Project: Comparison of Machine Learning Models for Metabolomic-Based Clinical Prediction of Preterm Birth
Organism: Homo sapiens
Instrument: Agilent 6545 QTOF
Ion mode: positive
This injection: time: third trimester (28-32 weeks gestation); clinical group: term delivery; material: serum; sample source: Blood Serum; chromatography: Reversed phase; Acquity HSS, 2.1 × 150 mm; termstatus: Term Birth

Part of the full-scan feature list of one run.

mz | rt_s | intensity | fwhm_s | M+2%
337.161 | 453 | 1.3e3 | 4 | -
506.807 | 453 | 9.1e2 | 10 | -
418.253 | 454 | 2.0e3 | 10 | -
396.742 | 454 | 7.2e2 | 11 | -
572.846 | 454 | 5.3e2 | 10 | -
440.266 | 454 | 2.4e3 | 9 | -
462.279 | 454 | 2.2e3 | 10 | -
295.151 | 454 | 1.6e3 | 4 | -
528.318 | 454 | 1.3e3 | 10 | -
725.464 | 454 | 1.0e3 | 10 | -
769.490 | 454 | 8.3e2 | 8 | -
506.305 | 454 | 1.7e3 | 10 | -
550.331 | 454 | 1.1e3 | 10 | -
415.775 | 454 | 4.9e2 | 10 | -
484.794 | 455 | 9.6e2 | 9 | -
418.755 | 455 | 9.0e2 | 11 | -
572.344 | 455 | 8.4e2 | 9 | -
594.358 | 455 | 6.8e2 | 7 | -
459.801 | 455 | 6.0e2 | 11 | -
447.256 | 455 | 5.5e2 | 19 | -
259.094 | 455 | 1.1e3 | 4 | -
550.833 | 455 | 7.5e2 | 9 | -
484.292 | 456 | 2.1e3 | 10 | -
396.240 | 456 | 2.0e3 | 10 | -
681.438 | 456 | 1.3e3 | 10 | -
637.411 | 456 | 1.1e3 | 9 | -
219.135 | 456 | 9.6e2 | 14 | -
593.385 | 456 | 8.1e2 | 11 | -
451.229 | 456 | 5.2e2 | 5 | -
374.227 | 456 | 1.1e3 | 9 | -
437.788 | 456 | 5.9e2 | 9 | -
239.125 | 457 | 1.8e3 | 4 | -
302.214 | 457 | 1.7e3 | 3 | -
239.162 | 457 | 6.4e2 | 5 | -
148.562 | 457 | 6.1e2 | 4 | -
405.250 | 457 | 5.5e2 | 2 | -
136.059 | 457 | 4.9e2 | 3 | -
311.182 | 457 | 1.2e3 | 5 | -
275.125 | 458 | 5.7e2 | 4 | -
221.151 | 458 | 5.9e2 | 9 | -
84.959 | 458 | 2.2e3 | 132 | -
88.509 | 458 | 7.2e2 | 47 | -
184.169 | 458 | 1.7e3 | 4 | -
500.378 | 459 | 7.0e2 | 6 | -
238.142 | 459 | 8.1e2 | 8 | -
297.167 | 459 | 7.2e2 | 14 | -
133.557 | 459 | 4.8e2 | 4 | -
549.356 | 459 | 7.7e2 | 9 | -
225.128 | 460 | 1.1e3 | 6 | -
203.147 | 460 | 5.4e2 | 6 | -
221.114 | 460 | 6.7e2 | 5 | -
249.109 | 460 | 6.5e2 | 4 | -
425.243 | 460 | 5.6e2 | 11 | -
315.215 | 461 | 2.5e3 | 6 | -
548.340 | 461 | 1.7e3 | 6 | -
278.144 | 461 | 7.0e2 | 3 | -
229.199 | 461 | 6.0e2 | 9 | -
206.118 | 462 | 2.1e3 | 3 | -
203.104 | 462 | 1.7e3 | 4 | -
181.122 | 462 | 1.2e3 | 4 | -
253.141 | 463 | 3.7e3 | 4 | -
285.257 | 463 | 2.0e3 | 3 | -
343.294 | 463 | 6.9e2 | 4 | -
163.039 | 463 | 7.6e2 | 4 | -
519.295 | 463 | 5.9e2 | 3 | -
268.188 | 463 | 2.0e3 | 9 | -
231.063 | 463 | 1.9e3 | 4 | -
185.154 | 463 | 7.7e2 | 3 | -
184.591 | 464 | 6.9e2 | 3 | -
259.093 | 464 | 3.1e3 | 4 | -
208.133 | 465 | 3.5e3 | 4 | -
271.190 | 465 | 1.6e3 | 4 | -
289.201 | 465 | 1.4e3 | 4 | -
213.128 | 465 | 1.3e3 | 4 | -
329.194 | 465 | 7.0e2 | 4 | -
429.247 | 465 | 5.5e2 | 3 | -
391.208 | 465 | 5.0e2 | 4 | -
68.993 | 466 | 1.6e3 | 55 | -
180.101 | 466 | 5.2e2 | 4 | -
223.167 | 466 | 6.7e2 | 4 | -
333.165 | 467 | 6.4e2 | 9 | -
132.004 | 468 | 8.2e2 | 87 | -
185.189 | 468 | 4.8e2 | 6 | -
281.172 | 469 | 1.3e3 | 11 | -
172.169 | 469 | 1.5e3 | 4 | -
208.065 | 469 | 6.1e2 | 3 | -
405.187 | 470 | 1.1e3 | 4 | -
255.191 | 470 | 5.6e2 | 3 | -
242.284 | 470 | 1.4e3 | 3 | -
180.136 | 471 | 2.3e3 | 4 | -
139.581 | 471 | 8.6e2 | 3 | -
253.177 | 471 | 3.3e3 | 4 | -
351.214 | 471 | 6.1e2 | 5 | -
483.255 | 471 | 1.3e3 | 3 | -
391.208 | 471 | 8.9e2 | 4 | -
230.248 | 472 | 2.5e3 | 6 | -
251.125 | 472 | 1.4e3 | 5 | -
101.949 | 472 | 6.6e2 | 54 | -
247.167 | 472 | 6.5e2 | 5 | -
209.114 | 472 | 6.2e2 | 12 | -
601.365 | 472 | 9.0e2 | 10 | -
109.101 | 472 | 8.5e2 | 4 | -
411.197 | 472 | 6.5e2 | 3 | -
138.057 | 472 | 6.3e2 | 4 | -
413.136 | 472 | 5.2e2 | 10 | -
214.253 | 473 | 7.3e2 | 7 | -
155.107 | 473 | 4.8e2 | 5 | -
337.161 | 473 | 1.1e3 | 4 | -
601.867 | 473 | 5.7e2 | 11 | -
431.260 | 474 | 1.6e3 | 6 | -
623.390 | 474 | 7.9e2 | 12 | -
262.177 | 474 | 4.8e2 | 3 | -
535.338 | 474 | 2.1e3 | 11 | -
359.239 | 474 | 1.1e3 | 11 | -
579.364 | 474 | 1.6e3 | 11 | -
207.135 | 474 | 1.0e3 | 4 | -
322.200 | 474 | 6.3e2 | 4 | -
579.854 | 474 | 6.3e2 | 10 | -
491.314 | 475 | 3.1e3 | 10 | -
557.339 | 475 | 1.4e3 | 9 | -
488.822 | 475 | 4.9e2 | 11 | -
295.151 | 475 | 1.2e3 | 5 | -
295.187 | 475 | 8.7e2 | 6 | -
532.848 | 475 | 4.9e2 | 12 | -
513.313 | 475 | 1.8e3 | 12 | -
535.828 | 475 | 9.0e2 | 9 | -
503.318 | 476 | 1.8e3 | 6 | -
442.336 | 476 | 5.8e2 | 11 | -
179.014 | 476 | 1.6e3 | 4 | -
315.213 | 476 | 1.2e3 | 5 | -
491.802 | 476 | 1.0e3 | 11 | -
480.308 | 476 | 4.8e2 | 9 | -
239.162 | 477 | 2.4e3 | 3 | -
302.999 | 477 | 1.4e3 | 4 | -
150.016 | 477 | 1.1e3 | 4 | -
171.027 | 477 | 7.6e2 | 4 | -
459.068 | 477 | 7.0e2 | 4 | -
236.074 | 477 | 6.3e2 | 4 | -
258.534 | 477 | 2.8e3 | 3 | -
238.021 | 477 | 2.3e3 | 2 | -
162.038 | 477 | 7.4e2 | 4 | -
180.012 | 477 | 6.8e2 | 4 | -
180.963 | 477 | 5.8e2 | 4 | -
198.974 | 477 | 5.3e2 | 4 | -
259.534 | 477 | 5.0e2 | 2 | -
347.040 | 477 | 8.6e2 | 2 | -
339.177 | 477 | 7.2e2 | 5 | -
175.024 | 477 | 7.1e2 | 3 | -
266.520 | 477 | 6.7e2 | 3 | -
219.048 | 478 | 2.0e3 | 4 | -
158.519 | 478 | 1.7e3 | 4 | -
321.166 | 478 | 7.5e2 | 4 | -
138.006 | 478 | 6.2e2 | 4 | -
213.128 | 478 | 5.0e2 | 3 | -
367.211 | 479 | 1.7e3 | 4 | -
321.108 | 479 | 5.9e2 | 2 | -
402.247 | 479 | 5.1e2 | 4 | -
385.221 | 479 | 2.9e3 | 3 | -
469.287 | 479 | 2.0e3 | 11 | -
212.088 | 479 | 1.2e3 | 4 | -
423.177 | 479 | 5.7e2 | 4 | -
303.156 | 479 | 4.8e2 | 9 | -
172.169 | 479 | 2.8e3 | 4 | -
225.196 | 479 | 9.2e2 | 3 | -
425.260 | 480 | 1.6e3 | 11 | -
249.206 | 480 | 4.8e2 | 4 | -
447.776 | 480 | 9.8e2 | 10 | -
277.141 | 480 | 3.1e3 | 7 | -
403.749 | 480 | 5.5e2 | 13 | -
223.167 | 480 | 5.5e2 | 5 | -
273.145 | 481 | 1.1e3 | 6 | -
249.146 | 482 | 3.6e3 | 10 | -
783.506 | 482 | 5.5e2 | 10 | -
281.135 | 482 | 4.9e2 | 9 | -
251.162 | 482 | 6.5e2 | 6 | -
385.138 | 483 | 1.5e3 | 4 | -
247.130 | 483 | 2.1e3 | 4 | -
225.148 | 483 | 1.1e3 | 4 | -
105.935 | 483 | 5.8e2 | 94 | -
223.130 | 484 | 1.7e3 | 5 | -
381.234 | 484 | 6.2e2 | 11 | -
739.479 | 484 | 5.6e2 | 10 | -
125.986 | 484 | 2.3e3 | 133 | -
275.184 | 484 | 5.0e2 | 3 | -
695.453 | 485 | 4.9e2 | 14 | -
261.109 | 485 | 8.0e2 | 4 | -
307.187 | 486 | 1.8e3 | 4 | -
355.262 | 486 | 4.9e2 | 3 | -
373.273 | 487 | 6.9e2 | 3 | -
461.271 | 487 | 5.2e2 | 9 | -
178.122 | 487 | 1.3e3 | 4 | -
417.244 | 488 | 6.7e2 | 7 | -
403.249 | 488 | 7.9e2 | 4 | -
225.128 | 488 | 5.2e2 | 8 | -
265.104 | 489 | 6.8e2 | 7 | -
325.161 | 489 | 8.9e2 | 14 | -
271.130 | 489 | 5.9e2 | 4 | -
272.162 | 489 | 4.9e2 | 3 | -
265.141 | 490 | 7.3e2 | 9 | -
305.172 | 490 | 8.4e2 | 8 | -
70.012 | 490 | 1.3e3 | 115 | -
337.161 | 490 | 9.0e2 | 6 | -
307.151 | 491 | 7.5e2 | 12 | -
305.208 | 491 | 1.1e3 | 5 | -
425.213 | 491 | 9.6e2 | 7 | -
373.218 | 491 | 6.2e2 | 4 | -
397.182 | 491 | 5.1e2 | 4 | -
383.174 | 491 | 4.8e2 | 3 | -
244.637 | 492 | 2.3e3 | 3 | -
257.070 | 492 | 1.2e3 | 4 | -
240.067 | 492 | 5.1e2 | 3 | -
265.150 | 492 | 2.2e3 | 3 | -
494.284 | 492 | 1.3e3 | 3 | -
285.065 | 492 | 9.6e2 | 4 | -
224.096 | 492 | 5.0e2 | 4 | -
488.267 | 492 | 1.3e3 | 3 | -
504.239 | 492 | 6.5e2 | 3 | -
179.143 | 493 | 1.2e3 | 4 | -
630.386 | 493 | 6.4e2 | 10 | -
302.305 | 493 | 2.3e3 | 4 | -
606.382 | 493 | 1.4e3 | 6 | -
223.167 | 493 | 8.4e2 | 7 | -
183.174 | 493 | 6.5e2 | 11 | -
201.185 | 493 | 5.6e2 | 9 | -
219.135 | 493 | 2.2e3 | 5 | -
265.176 | 493 | 1.3e3 | 4 | -
558.419 | 494 | 6.0e2 | 9 | -
309.130 | 494 | 1.4e3 | 4 | -
608.374 | 494 | 9.4e2 | 11 | -
607.396 | 494 | 6.2e2 | 9 | -
329.315 | 494 | 6.0e2 | 4 | -
564.378 | 495 | 2.0e3 | 7 | -
176.142 | 495 | 1.3e3 | 3 | -
343.208 | 495 | 1.1e3 | 8 | -
630.888 | 495 | 5.3e2 | 13 | -
264.097 | 495 | 5.0e2 | 3 | -
405.188 | 495 | 2.4e3 | 4 | -
253.141 | 495 | 1.3e3 | 4 | -
275.123 | 495 | 8.5e2 | 5 | -
213.148 | 495 | 5.4e2 | 5 | -
425.135 | 495 | 7.7e2 | 4 | -
404.206 | 495 | 7.6e2 | 4 | -
155.569 | 495 | 6.8e2 | 5 | -
564.347 | 496 | 1.4e3 | 10 | -
586.360 | 496 | 1.2e3 | 11 | -
387.179 | 496 | 1.2e3 | 4 | -
323.146 | 496 | 6.8e2 | 7 | -
418.252 | 496 | 5.8e2 | 14 | -
291.206 | 497 | 1.1e3 | 3 | -
269.208 | 497 | 6.7e2 | 4 | -
259.130 | 498 | 2.1e3 | 4 | -
374.226 | 498 | 6.7e2 | 13 | -
285.206 | 498 | 2.0e3 | 3 | -
520.321 | 498 | 1.6e3 | 11 | -
542.334 | 498 | 1.4e3 | 10 | -
303.216 | 498 | 1.3e3 | 3 | -
191.599 | 498 | 7.8e2 | 3 | -
262.178 | 498 | 7.3e2 | 3 | -
517.844 | 498 | 5.6e2 | 7 | -
542.835 | 499 | 8.0e2 | 12 | -
349.162 | 499 | 5.3e2 | 12 | -
321.202 | 499 | 5.0e2 | 39 | -
295.151 | 499 | 8.8e2 | 13 | -
253.178 | 500 | 1.3e3 | 7 | -
105.562 | 500 | 5.0e2 | 2 | -
198.185 | 500 | 8.5e2 | 4 | -
126.075 | 500 | 9.4e2 | 3 | -
520.822 | 501 | 8.9e2 | 10 | -
681.436 | 501 | 7.8e2 | 15 | -
305.208 | 501 | 9.2e2 | 7 | -
280.190 | 501 | 8.2e2 | 6 | -
396.240 | 501 | 7.0e2 | 14 | -
313.234 | 501 | 6.9e2 | 3 | -
498.308 | 502 | 1.6e3 | 10 | -
412.319 | 502 | 6.4e2 | 4 | -
402.226 | 502 | 5.1e2 | 3 | -
191.106 | 502 | 4.9e2 | 5 | -
235.130 | 502 | 5.4e2 | 6 | -
309.166 | 502 | 8.8e2 | 9 | -
311.145 | 503 | 3.9e3 | 6 | -
279.192 | 503 | 2.3e3 | 9 | -
221.117 | 503 | 1.2e3 | 3 | -
255.156 | 503 | 1.1e3 | 3 | -
453.178 | 503 | 8.5e2 | 3 | -
407.182 | 503 | 3.1e3 | 3 | 11
224.604 | 503 | 1.7e3 | 3 | -
232.590 | 503 | 9.2e2 | 3 | -
208.065 | 503 | 6.6e2 | 3 | -
388.200 | 503 | 6.0e2 | 3 | -
333.166 | 503 | 1.1e3 | 3 | -
175.111 | 503 | 7.8e2 | 3 | -
476.185 | 503 | 7.5e2 | 3 | -
276.165 | 503 | 5.0e2 | 11 | -
262.144 | 504 | 2.4e3 | 4 | -
593.385 | 504 | 2.1e3 | 12 | -
476.295 | 504 | 1.6e3 | 11 | -
637.411 | 504 | 1.4e3 | 15 | -
244.637 | 504 | 1.0e3 | 4 | -
374.163 | 504 | 9.2e2 | 5 | -
265.150 | 504 | 8.1e2 | 4 | -
161.096 | 504 | 7.8e2 | 3 | -
187.586 | 504 | 7.5e2 | 3 | -
488.268 | 504 | 6.4e2 | 4 | -
342.176 | 504 | 6.2e2 | 3 | -
379.142 | 504 | 5.7e2 | 4 | -
57.069 | 504 | 5.6e2 | 5 | -
233.590 | 504 | 5.2e2 | 5 | -
428.747 | 504 | 5.0e2 | 2 | -
432.309 | 504 | 2.8e3 | 3 | -
339.153 | 504 | 2.7e3 | 4 | -
178.581 | 504 | 1.9e3 | 4 | -
199.093 | 504 | 1.3e3 | 4 | -
269.146 | 504 | 9.8e2 | 5 | -
208.099 | 504 | 9.8e2 | 4 | -
367.172 | 504 | 2.7e3 | 4 | -
494.284 | 504 | 8.3e2 | 4 | -
278.116 | 504 | 6.5e2 | 3 | -
454.783 | 504 | 6.2e2 | 11 | -
269.111 | 504 | 5.8e2 | 3 | -
390.135 | 504 | 5.2e2 | 3 | -
315.134 | 505 | 1.3e3 | 2 | -
355.681 | 505 | 5.9e2 | 3 | -
114.502 | 505 | 5.7e2 | 5 | -
333.136 | 505 | 4.9e2 | 4 | -
275.161 | 505 | 2.7e3 | 11 | -
269.172 | 505 | 2.1e3 | 4 | -
233.153 | 505 | 1.5e3 | 4 | -
347.182 | 505 | 1.1e3 | 4 | -
181.039 | 505 | 6.3e2 | 4 | -
137.523 | 505 | 6.0e2 | 3 | -
324.038 | 505 | 5.5e2 | 3 | -
307.048 | 505 | 2.4e3 | 4 | -
172.052 | 505 | 1.6e3 | 4 | -
242.070 | 505 | 1.3e3 | 3 | -
454.281 | 505 | 1.2e3 | 12 | -
340.023 | 505 | 7.7e2 | 4 | -
594.389 | 505 | 6.3e2 | 13 | -
102.994 | 505 | 4.9e2 | 3 | -
159.525 | 506 | 7.9e2 | 4 | -
121.028 | 506 | 7.1e2 | 4 | -
180.038 | 506 | 5.3e2 | 4 | -
549.360 | 506 | 3.0e3 | 11 | -
174.560 | 506 | 5.1e2 | 3 | -
251.127 | 507 | 1.3e3 | 4 | -
209.117 | 507 | 8.4e2 | 4 | -
379.208 | 507 | 6.9e2 | 3 | -
506.336 | 507 | 8.6e2 | 11 | -
255.099 | 507 | 8.4e2 | 4 | -
550.362 | 508 | 7.5e2 | 11 | -
500.378 | 508 | 6.5e2 | 10 | -
437.193 | 508 | 1.5e3 | 4 | -
96.960 | 508 | 6.8e2 | 86 | -
445.198 | 509 | 5.4e2 | 11 | -
432.268 | 509 | 9.0e2 | 10 | -
333.203 | 510 | 2.0e3 | 4 | -
439.229 | 510 | 1.0e3 | 4 | -
81.520 | 510 | 3.1e3 | 134 | -
219.174 | 510 | 7.6e2 | 4 | -
561.359 | 510 | 1.4e3 | 7 | -
337.161 | 510 | 1.1e3 | 4 | -
410.256 | 510 | 6.8e2 | 11 | -
363.177 | 511 | 2.0e3 | 4 | -
489.302 | 511 | 1.5e3 | 6 | -
339.177 | 512 | 2.2e3 | 8 | -
456.352 | 512 | 6.1e2 | 9 | -
201.185 | 512 | 5.2e2 | 3 | -
231.136 | 512 | 2.4e3 | 4 | -
335.218 | 512 | 1.5e3 | 4 | -
183.175 | 512 | 5.5e2 | 6 | -
121.088 | 513 | 1.5e3 | 4 | -
122.096 | 513 | 1.6e3 | 5 | -
297.177 | 514 | 1.1e3 | 4 | -
637.896 | 514 | 5.2e2 | 12 | -
305.208 | 514 | 3.5e3 | 8 | -
269.208 | 514 | 1.3e3 | 4 | -
615.883 | 514 | 5.6e2 | 11 | -
659.407 | 514 | 5.1e2 | 12 | -
473.145 | 514 | 1.4e3 | 8 | -
451.163 | 514 | 1.1e3 | 7 | -
186.185 | 515 | 1.5e3 | 4 | -
321.166 | 515 | 2.0e3 | 4 | -
335.182 | 515 | 1.1e3 | 12 | -
315.156 | 515 | 6.8e2 | 4 | -
128.951 | 516 | 1.5e3 | 117 | -
615.381 | 516 | 8.3e2 | 11 | -
249.145 | 516 | 6.0e2 | 6 | -
323.146 | 516 | 1.2e3 | 4 | -
142.976 | 516 | 6.9e2 | 61 | -
347.182 | 517 | 8.4e2 | 4 | -
245.151 | 517 | 4.9e2 | 17 | -
195.583 | 517 | 7.6e2 | 5 | -
593.869 | 517 | 6.1e2 | 10 | -
491.299 | 518 | 5.8e2 | 18 | -
306.208 | 518 | 9.4e2 | 4 | -
130.966 | 518 | 9.2e2 | 86 | -
329.005 | 518 | 7.3e2 | 5 | -
223.130 | 518 | 6.4e2 | 11 | -
447.273 | 519 | 1.1e3 | 13 | -
571.355 | 519 | 1.1e3 | 11 | -
289.177 | 519 | 9.2e2 | 4 | -
